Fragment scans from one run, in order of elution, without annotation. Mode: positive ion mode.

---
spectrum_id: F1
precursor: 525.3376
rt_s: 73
mz: [98.058,147.109,183.149,227.114,244.165,245.168,314.176,341.219,342.223,525.337]
abundance: [0.19,0.18,0.18,0.22,0.46,0.16,0.15,1.00,0.18,0.15]

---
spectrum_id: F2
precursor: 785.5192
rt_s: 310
mz: [116.071,183.146,233.188,244.128,310.210,553.161,553.333,554.335,555.340,695.826]
abundance: [0.17,0.20,0.26,0.55,0.16,0.15,1.00,0.69,0.22,0.16]

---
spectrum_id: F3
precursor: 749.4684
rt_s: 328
mz: [264.138,266.150,267.153,284.160,393.732,394.225,506.307,506.800,509.312,510.319]
abundance: [0.06,1.00,0.12,0.06,0.06,0.05,0.12,0.10,0.31,0.09]

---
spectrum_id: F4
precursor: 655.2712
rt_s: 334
mz: [130.087,131.004,207.130,228.098,263.144,293.130,395.241,524.571,646.875,655.277]
abundance: [0.11,0.10,0.12,0.11,0.11,0.11,0.15,0.11,0.10,1.00]

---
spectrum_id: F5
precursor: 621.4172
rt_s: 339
mz: [198.034,241.107,247.073,335.657,369.152,375.215,413.262,443.018,595.836,621.417]
abundance: [0.10,0.10,0.10,0.09,0.09,0.09,0.11,0.10,0.11,1.00]

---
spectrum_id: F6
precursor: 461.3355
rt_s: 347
mz: [131.016,133.065,136.077,221.129,229.153,233.189,234.194,313.129,341.308,366.860]
abundance: [0.09,0.09,0.09,0.09,0.27,1.00,0.13,0.08,0.14,0.08]

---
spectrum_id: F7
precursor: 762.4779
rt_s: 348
mz: [155.082,229.153,233.188,262.013,283.936,302.145,394.120,430.229,530.296,531.298]
abundance: [0.11,1.00,0.26,0.09,0.10,0.19,0.10,0.09,0.58,0.24]

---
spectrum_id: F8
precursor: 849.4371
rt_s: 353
mz: [223.061,419.237,424.991,435.145,453.190,454.191,456.185,514.182,515.901,695.857]
abundance: [0.13,0.51,0.14,0.14,1.00,0.32,0.13,0.16,0.15,0.14]

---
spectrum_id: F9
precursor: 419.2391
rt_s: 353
mz: [78.980,131.000,211.129,227.114,312.141,317.138,320.948,335.005,355.196,419.240]
abundance: [0.09,0.16,0.09,0.10,0.10,0.10,0.11,0.11,0.17,1.00]

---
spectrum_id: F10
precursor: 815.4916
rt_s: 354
mz: [86.094,393.141,411.256,419.237,420.239,423.353,468.504,505.251,618.169,671.995]
abundance: [0.12,0.11,0.14,1.00,0.33,0.12,0.11,0.12,0.11,0.12]

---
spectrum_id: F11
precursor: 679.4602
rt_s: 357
mz: [123.116,223.112,367.143,371.969,473.138,494.912,525.209,547.082,626.113,679.460]
abundance: [0.10,0.09,0.08,0.12,0.08,0.09,0.09,0.09,0.08,1.00]

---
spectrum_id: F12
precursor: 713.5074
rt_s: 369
mz: [109.098,143.084,211.146,226.970,282.277,283.282,299.305,300.308,437.193,654.289]
abundance: [0.06,0.10,0.09,0.06,0.28,0.13,1.00,0.12,0.20,0.06]

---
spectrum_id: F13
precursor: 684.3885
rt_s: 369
mz: [158.092,270.184,270.219,271.188,272.196,275.731,437.192,438.193,439.195,440.201]
abundance: [0.04,1.00,0.06,0.26,0.05,0.04,0.61,0.20,0.06,0.05]

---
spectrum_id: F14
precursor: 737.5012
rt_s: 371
mz: [86.095,225.046,323.305,348.144,366.225,428.249,436.253,437.192,438.190,737.504]
abundance: [0.22,0.20,0.51,0.13,0.14,0.18,0.13,0.91,0.25,1.00]

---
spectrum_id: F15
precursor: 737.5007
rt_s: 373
mz: [155.078,160.031,185.164,323.300,437.193,438.205,453.159,474.752,497.529,737.499]
abundance: [0.06,0.06,0.06,0.13,0.38,0.14,0.10,0.06,0.06,1.00]

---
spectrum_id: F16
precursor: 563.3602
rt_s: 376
mz: [123.118,250.010,270.182,272.087,292.167,294.182,295.185,296.181,312.203,494.271]
abundance: [0.08,0.08,0.07,0.08,0.28,1.00,0.28,0.08,0.11,0.07]

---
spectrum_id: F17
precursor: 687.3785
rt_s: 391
mz: [317.142,323.158,335.152,336.153,353.164,354.167,409.190,410.192,595.328,596.327]
abundance: [0.07,0.07,0.35,0.07,0.15,0.05,1.00,0.34,0.08,0.06]

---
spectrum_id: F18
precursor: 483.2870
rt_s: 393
mz: [205.100,205.130,279.085,335.149,344.192,353.128,354.133,409.189,410.195,411.184]
abundance: [0.19,0.12,0.16,0.15,0.12,1.00,0.19,0.92,0.22,0.17]

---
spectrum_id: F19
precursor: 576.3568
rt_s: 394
mz: [167.070,301.178,302.179,335.152,539.268]
abundance: [0.04,1.00,0.08,0.06,0.18]

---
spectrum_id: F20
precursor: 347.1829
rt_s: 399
mz: [92.062,115.037,124.111,168.107,175.072,204.226,247.092,262.113,291.116,347.183]
abundance: [0.13,0.10,0.11,0.10,0.12,0.12,0.11,0.16,0.36,1.00]

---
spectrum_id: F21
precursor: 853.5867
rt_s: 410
mz: [117.089,149.018,159.142,209.083,243.955,338.014,365.012,425.106,597.347,853.586]
abundance: [0.12,0.13,0.09,0.09,0.09,0.09,0.10,0.10,0.10,1.00]

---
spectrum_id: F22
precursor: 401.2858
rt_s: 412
mz: [110.072,112.991,130.121,131.005,145.101,155.083,255.106,275.145,338.300,401.288]
abundance: [0.13,0.13,0.13,0.14,0.15,0.14,0.14,0.16,0.14,1.00]

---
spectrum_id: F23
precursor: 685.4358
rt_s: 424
mz: [192.118,202.909,226.121,264.959,317.092,440.431,443.348,504.220,552.876,685.433]
abundance: [0.16,0.14,0.13,0.16,0.15,0.14,0.15,0.13,0.14,1.00]

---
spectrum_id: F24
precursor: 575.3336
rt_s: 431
mz: [197.118,202.957,220.974,281.176,290.956,299.159,300.165,301.186,317.171,354.703]
abundance: [0.12,0.12,0.13,0.12,0.13,1.00,0.63,0.14,0.20,0.15]

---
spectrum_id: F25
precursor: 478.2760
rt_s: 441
mz: [118.076,157.102,191.130,222.110,224.045,248.134,249.102,354.148,422.215,478.278]
abundance: [0.07,0.06,0.06,0.08,0.07,0.06,0.06,0.06,0.11,1.00]

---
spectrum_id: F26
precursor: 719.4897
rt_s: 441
mz: [121.102,242.876,291.230,304.213,414.354,441.208,525.220,575.501,576.508,719.490]
abundance: [0.09,0.09,0.13,0.11,0.09,0.09,0.13,0.21,0.09,1.00]

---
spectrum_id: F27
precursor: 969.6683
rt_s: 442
mz: [117.095,134.012,176.133,233.168,349.264,407.178,525.172,967.328,967.708,969.675]
abundance: [0.10,0.10,0.10,0.10,0.10,0.12,0.12,0.10,0.14,1.00]

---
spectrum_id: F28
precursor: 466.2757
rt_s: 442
mz: [164.069,212.128,230.136,250.143,272.149,294.132,384.272,385.267,406.253,407.257]
abundance: [0.14,0.66,0.29,0.28,1.00,0.39,0.22,0.17,0.49,0.21]

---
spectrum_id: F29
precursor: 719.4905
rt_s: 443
mz: [109.098,191.122,251.140,380.256,406.257,475.076,525.216,585.050,664.454,719.487]
abundance: [0.09,0.10,0.10,0.17,0.10,0.10,0.14,0.10,0.17,1.00]

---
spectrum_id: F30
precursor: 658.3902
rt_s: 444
mz: [90.987,246.121,268.113,346.273,347.279,366.190,380.240,381.246,381.301,393.240]
abundance: [0.13,0.11,0.20,0.16,0.12,0.17,1.00,0.19,0.13,0.11]

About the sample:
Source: Pseudomonas aeruginosa
Acquired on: maXis
Preparation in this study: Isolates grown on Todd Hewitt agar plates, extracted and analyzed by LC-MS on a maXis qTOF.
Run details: material: clinical isolate from cystic fibrosis patient; medium: Todd Hewitt agar
Data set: CF Strains Todd Hewitt Agar
